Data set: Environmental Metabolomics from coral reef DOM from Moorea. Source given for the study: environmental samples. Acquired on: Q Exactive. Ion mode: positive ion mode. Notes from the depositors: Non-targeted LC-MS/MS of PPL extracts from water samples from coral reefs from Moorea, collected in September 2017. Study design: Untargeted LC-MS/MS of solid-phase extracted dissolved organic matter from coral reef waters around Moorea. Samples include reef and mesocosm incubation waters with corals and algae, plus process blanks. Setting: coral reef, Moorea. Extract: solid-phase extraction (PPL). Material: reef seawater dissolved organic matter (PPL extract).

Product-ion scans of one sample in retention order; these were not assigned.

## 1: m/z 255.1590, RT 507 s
# w (up to 4%)
135.080 193.159 111.080 107.085 153.091 123.117 175.148 151.112 135.117 177.127 123.080 83.086 121.101 237.148 81.070 119.086 93.070 199.096 109.065 133.101
# m (4 to 15%)
139.075 149.133 151.148 255.159 167.143 137.096 125.096 95.086 191.143
# s (15 to 50%)
109.101
# vs (over 50%)
195.138

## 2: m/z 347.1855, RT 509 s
# m (4 to 15%)
145.101 185.132 227.143 315.159 311.163 255.138 297.150 81.070 135.081 185.096 109.102 95.085 171.117 241.122 143.085 149.096 199.111 183.116 161.096 121.101 213.127 123.081 255.174 223.149
# s (15 to 50%)
273.148 329.174 301.179 287.164 119.085 109.065 157.101 283.170 269.154 93.070 107.085
# vs (over 50%)
347.184

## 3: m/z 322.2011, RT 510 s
# w (up to 4%)
173.096 105.070 259.170 171.116 304.203 161.096 159.117 127.075 175.112 290.247 185.133 199.112 199.149 185.096 245.154 107.086 231.102 174.104
# m (4 to 15%)
322.201 119.086 227.143 187.112 241.159 269.153 83.049 189.128
# s (15 to 50%)
305.174
# vs (over 50%)
287.164

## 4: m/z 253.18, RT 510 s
# w (up to 4%)
189.127 165.127 221.120 123.080 119.086 147.117 193.122 121.101 133.101 97.065 107.085 175.112 161.096 95.085 105.070 109.101 95.049 129.091 179.109 81.070 235.132 151.075 235.169 125.060 93.070 137.060 183.102 149.096 151.039
# m (4 to 15%)
165.091 161.133 109.065
# s (15 to 50%)
179.143 253.180 221.154
# vs (over 50%)
89.060

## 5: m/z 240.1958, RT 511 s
# w (up to 4%)
111.080 159.117 97.065 161.132 109.065 149.096 123.117 175.149 91.054 222.186 125.096 133.101 83.049 167.107
# m (4 to 15%)
135.117 240.196 177.164 83.086 79.054 145.101 131.086 97.101 205.159 119.086 163.148 123.080 149.133 105.070
# s (15 to 50%)
121.101 109.101 223.169 187.148 93.070 107.086
# vs (over 50%)
95.086 81.070

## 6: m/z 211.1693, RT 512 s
# w (up to 4%)
109.065 107.085 119.086 193.158 115.112 97.101 81.070 133.101 151.112 153.127 113.060 93.070 135.117 175.148 105.070 123.117 83.049 179.106 151.075 139.075 91.054
# m (4 to 15%)
123.080 211.169 155.107 95.085 99.044 95.049
# s (15 to 50%)
109.101 97.065
# vs (over 50%)
137.096

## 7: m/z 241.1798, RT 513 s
# w (up to 4%)
135.117 161.132 223.169 99.081 224.201 167.107 83.086 196.170 97.065 123.080 145.101 119.086 133.101 181.122 151.149 135.081 223.134 125.060 111.080 97.101 227.128 131.086 79.054 181.086 123.117
# m (4 to 15%)
95.086 81.070 109.101 121.101 107.086 93.070 115.075 163.112 149.096 209.117
# vs (over 50%)
241.180

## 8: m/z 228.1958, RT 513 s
# w (up to 4%)
107.086 210.221 121.101 97.101 101.115 111.080 137.133 175.148 123.080 149.133 100.112 200.201 100.076 98.096 193.159 210.168
# m (4 to 15%)
211.169 133.101 119.086 83.086 93.070 179.143 105.070 109.101 130.123 135.117 91.054 79.054 97.065 178.158 99.080
# s (15 to 50%)
95.085 196.170 81.070 161.132
# vs (over 50%)
228.196

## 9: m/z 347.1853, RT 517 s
# m (4 to 15%)
145.101 133.101 241.159 157.101 301.180 259.169 199.148 227.143 107.085 185.133 171.117 283.169 119.085 99.044 105.070 187.112 231.102 315.158 203.107 147.117 329.210 183.117
# s (15 to 50%)
159.117 121.101 221.154 205.122 247.133 329.174 229.122 161.133 269.153 201.127 245.154 287.164 135.080
# vs (over 50%)
347.185

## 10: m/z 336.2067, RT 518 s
# w (up to 4%)
97.101 308.212 92.049
# s (15 to 50%)
114.128 195.091
# vs (over 50%)
336.207

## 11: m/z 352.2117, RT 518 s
# w (up to 4%)
93.070 95.086 317.174 149.096 105.070 239.127 159.117 109.101 203.106 133.101 137.132 137.096 235.132 289.180
# m (4 to 15%)
121.101 183.102 147.117 119.086 175.112 221.117 147.080 132.102 211.133 123.117 324.217 107.085 236.136 335.185 97.065
# s (15 to 50%)
130.086 165.091 84.081 193.122 165.127
# vs (over 50%)
86.097 352.213

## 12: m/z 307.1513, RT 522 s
# w (up to 4%)
121.101 137.096 215.107 230.146 95.086 229.123 169.122 275.128 157.101 261.182 93.070 159.081 271.168 275.161 147.117 243.174 258.142 201.128 289.144 131.086
# m (4 to 15%)
289.180 170.126 159.117 247.132 187.112 109.065 173.096 105.070 109.101 133.101 145.101 81.070 107.086 165.091 119.086
# vs (over 50%)
307.151

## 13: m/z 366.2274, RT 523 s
# s (15 to 50%)
189.127 217.122 132.102 107.085 349.164 133.101 121.101 149.097 235.132 119.086 175.111 313.179 331.154 161.132 317.174 147.117 93.070 161.096 285.185 95.085 81.070 171.116 271.168 303.196 289.143 159.117 207.138 243.138 179.107 303.159 317.139
# vs (over 50%)
86.097 366.228 85.029 331.190 349.201

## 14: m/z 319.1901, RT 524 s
# m (4 to 15%)
95.085 185.133 173.132 81.070 161.096 301.144 131.085 109.102 301.216 175.112
# s (15 to 50%)
301.179 145.101 157.101 273.184 291.195 133.101 287.164 165.091 121.101 171.117 119.086 107.086 159.117 283.169 173.096 105.070 227.143 93.070 245.154 187.112 259.131 213.127 241.158 203.107 259.169
# vs (over 50%)
319.189

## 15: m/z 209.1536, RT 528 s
# w (up to 4%)
131.085 109.101 125.096 81.070 135.117 95.085 95.049 85.029 149.060 109.065 163.112 177.127 123.080 105.070 99.044 83.049 119.085 163.148 151.111 191.106 91.054 97.065 111.080
# m (4 to 15%)
153.091 149.132 107.086 149.096 191.143 135.080 84.960 121.101 93.070 173.133 177.091 133.101
# vs (over 50%)
209.154

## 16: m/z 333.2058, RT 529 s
# s (15 to 50%)
95.085 287.200 145.101 119.086 297.184 81.070 171.117 315.159 157.101 109.101 93.070 121.101 173.097 287.164 199.111 273.148 133.101 147.117 105.070 185.132 301.143 203.107 255.139 173.133 107.085 227.143 135.080 213.127 255.175 187.112 161.097 123.080 131.085
# vs (over 50%)
333.205 315.196 159.117

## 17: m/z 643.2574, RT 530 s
# w (up to 4%)
281.076 121.065 107.086 149.096 165.091 139.077 249.168 127.038 109.101 119.085 236.169 87.862
# m (4 to 15%)
385.147 453.174 299.110 213.074 471.184 557.220 539.209
# s (15 to 50%)
281.099 367.136 195.063
# vs (over 50%)
643.256

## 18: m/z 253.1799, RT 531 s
# w (up to 4%)
81.070 109.065 107.086 133.101 159.117 147.080 105.070 161.096 95.086 109.101 177.127 93.070 143.086 175.148 135.117 97.065 235.169 121.065 123.080 157.101 81.034 147.117 165.091
# m (4 to 15%)
121.101 221.154 203.143 145.101 179.143 163.112 85.065 119.086 181.086 161.132 185.132
# vs (over 50%)
127.075 95.049

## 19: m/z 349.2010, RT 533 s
# s (15 to 50%)
219.102 203.106 285.185 275.164 313.179 193.086 229.122 211.148 221.117 107.086 303.195 271.169 247.096 265.107 197.133 171.117 95.086 183.117 109.101 173.096 261.148 159.117 185.132 133.101 135.080 317.175 187.112 119.086 145.101 121.101 175.112 229.158 105.070
# vs (over 50%)
349.201 257.154 331.190

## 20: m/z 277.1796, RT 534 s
# m (4 to 15%)
107.086 157.101 81.070 199.112 161.096 131.086 245.117 119.086 121.101 133.102 105.070 149.096 147.117 159.117 109.065 135.080 203.106 171.117 111.044 143.086 95.086 259.133 175.112 185.132 189.128 145.102 109.101 123.081 147.080 93.070 217.158 185.096
# s (15 to 50%)
217.122 259.169
# vs (over 50%)
277.178 137.060

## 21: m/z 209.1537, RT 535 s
# m (4 to 15%)
177.091 121.065 119.086 109.101 145.101 165.128 163.112 111.080 109.065 125.096 99.080 91.054 95.049 123.081
# s (15 to 50%)
151.112 173.132 131.086 81.070 191.143 105.070 93.070 135.081 149.096 121.101 85.065 149.133 153.091 135.117 97.065 163.148 84.960 147.117
# vs (over 50%)
107.086 133.101 95.086 209.153

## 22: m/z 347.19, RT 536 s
# m (4 to 15%)
95.049 241.158 83.049 121.101 105.070 183.116 297.148
# s (15 to 50%)
329.174 301.178 171.117 159.081 269.153 287.164 157.102 133.101 131.086 119.085 159.117 107.086 95.085 209.132 199.111 81.070 315.158 255.137 143.086 93.070 283.169 213.128 173.096 273.149 161.097 173.133 145.101 147.080
# vs (over 50%)
347.185

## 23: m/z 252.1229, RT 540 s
# w (up to 4%)
178.050 217.159 159.117 206.081 150.055
# vs (over 50%)
252.123 196.060 224.092

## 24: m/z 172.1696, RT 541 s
# w (up to 4%)
116.107 85.101 100.076 95.086 130.123 86.060 81.070
# m (4 to 15%)
102.091
# s (15 to 50%)
88.076
# vs (over 50%)
172.169

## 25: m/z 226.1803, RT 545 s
# w (up to 4%)
190.159 123.117 86.060 128.107 96.081 85.065 149.133 84.081 91.054 99.080
# m (4 to 15%)
181.159 93.070 198.185 173.133 208.169 111.080 124.112 97.065 138.128 114.091 79.054 131.085 100.076 110.096 109.101 135.117 125.096
# s (15 to 50%)
163.148 81.070 83.086 95.086 107.086 97.101 121.101
# vs (over 50%)
226.180 180.175

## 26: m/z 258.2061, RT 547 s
# w (up to 4%)
198.185 93.070 111.080 97.065 131.085 191.143 223.169 109.101 125.096 124.112 135.117 227.164 209.153 79.054 241.179 147.117 138.128 190.159 123.117 213.185 149.132
# m (4 to 15%)
181.159 81.070 173.132 95.086 107.086 83.086 121.101 97.101 208.169
# s (15 to 50%)
180.175 163.148
# vs (over 50%)
226.180

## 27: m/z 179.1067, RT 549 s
# w (up to 4%)
161.132 91.054 95.049 133.065 137.096 123.044 123.080 109.101 81.070 109.065 93.070 137.060 107.085 151.111 147.080 121.064 135.117 150.027 79.054 120.052 97.064 105.033 109.028 161.060 83.049 123.116
# m (4 to 15%)
119.086 105.070 121.101 133.101 151.029 95.086 161.096
# s (15 to 50%)
151.075
# vs (over 50%)
179.107

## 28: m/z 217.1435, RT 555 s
# w (up to 4%)
157.102 111.080 143.106 185.117 117.070 91.054 149.132 109.101 171.117 83.049 199.111 143.085 167.107
# m (4 to 15%)
157.122 93.070 79.054 171.102 81.070
# s (15 to 50%)
107.085 135.080 153.091 83.086
# vs (over 50%)
125.096 97.101 203.128

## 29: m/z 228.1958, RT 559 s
# w (up to 4%)
111.116 99.080 151.111 129.090 125.096 115.075 210.185 141.090 101.059
# m (4 to 15%)
93.070 147.116 111.080 151.148 97.064 123.116 137.096 107.085 228.195 105.070 79.054 149.132 211.169 135.116 121.101 91.054 123.080 85.065
# s (15 to 50%)
81.070 97.101 83.085 193.158 133.101 119.085
# vs (over 50%)
95.085 109.101 175.148

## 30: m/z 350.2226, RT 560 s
# w (up to 4%)
265.121 322.227 92.049
# s (15 to 50%)
128.143 195.092
# vs (over 50%)
350.223

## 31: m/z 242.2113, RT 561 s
# w (up to 4%)
192.174 87.068 105.070 111.080 97.065 91.054 79.054 149.133 121.101 130.159 123.117 135.117 100.076 85.065 114.091 84.081 125.096 99.081 123.080
# m (4 to 15%)
81.070 175.148 227.224 225.185 83.086 133.101 93.070 119.086 86.060 147.117 193.159 97.101 107.086
# s (15 to 50%)
210.185 95.086 109.101
# vs (over 50%)
242.211

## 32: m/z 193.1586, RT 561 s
# w (up to 4%)
99.081 95.049 137.060 161.096 123.117 147.081 135.081 151.112
# m (4 to 15%)
91.054 121.101 97.065 111.080 79.054 123.080 137.096 109.065 83.086 85.065 133.065 175.112 83.049
# s (15 to 50%)
95.086 133.101 119.086 120.052 81.070 109.101 147.117 93.070 107.086 149.133 119.049 105.070 135.117
# vs (over 50%)
193.159 175.148

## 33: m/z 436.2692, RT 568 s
# w (up to 4%)
133.088 183.102 419.201 95.085 169.086 105.070 401.229 87.044 85.065 93.070 215.128 109.101
# m (4 to 15%)
83.049 115.075 101.060 194.118
# s (15 to 50%)
436.271
# vs (over 50%)
148.112

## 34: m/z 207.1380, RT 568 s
# w (up to 4%)
171.117 149.132 151.076 95.086 79.054 145.101 81.070 161.096 125.096 189.164 133.065 109.101 161.059 122.073
# m (4 to 15%)
121.101 131.085 119.086 105.070 93.070 111.080 161.133 133.101 165.127 91.054 147.080 137.096 109.065 123.080 123.117
# s (15 to 50%)
85.065 147.117 207.138 95.049 189.127
# vs (over 50%)
149.096 107.086

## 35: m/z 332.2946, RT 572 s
# w (up to 4%)
314.283 163.112 135.117 121.101 93.070
# s (15 to 50%)
114.128
# vs (over 50%)
219.175 332.294

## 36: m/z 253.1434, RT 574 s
# w (up to 4%)
197.081 193.122 109.101 95.085 203.179 175.112 133.101 149.132 147.117 119.085 107.086 139.075 151.148 81.070 239.128 121.101 109.065 161.096 137.096
# m (4 to 15%)
253.142 123.044 95.049 195.138
# s (15 to 50%)
165.055 137.060 221.117
# vs (over 50%)
179.107

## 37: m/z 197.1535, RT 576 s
# w (up to 4%)
83.086 81.070 83.049 126.067 123.116 85.065 137.096 79.054 99.080 179.142 137.132 95.049
# m (4 to 15%)
123.080 95.085 127.075 151.148 109.065 97.101 109.101 141.091
# vs (over 50%)
197.153

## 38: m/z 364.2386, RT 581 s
# w (up to 4%)
83.086 92.049
# s (15 to 50%)
142.159 195.092
# vs (over 50%)
364.238

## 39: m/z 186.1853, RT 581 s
# w (up to 4%)
116.107 130.123 85.101 95.086 83.086 100.076 81.070
# m (4 to 15%)
102.091
# s (15 to 50%)
88.076
# vs (over 50%)
186.185

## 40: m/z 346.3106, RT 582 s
# w (up to 4%)
328.298 284.294 163.112 87.044 91.054 135.080 83.086 107.086 95.086 93.070 286.181 328.201 81.070 109.101 123.117 191.107 283.169 265.145 121.101 105.070 311.163 145.101 265.180 149.096 97.065 119.086 147.117 123.081 137.096 135.117
# m (4 to 15%)
100.112 146.118
# s (15 to 50%)
233.190 114.128
# vs (over 50%)
346.310
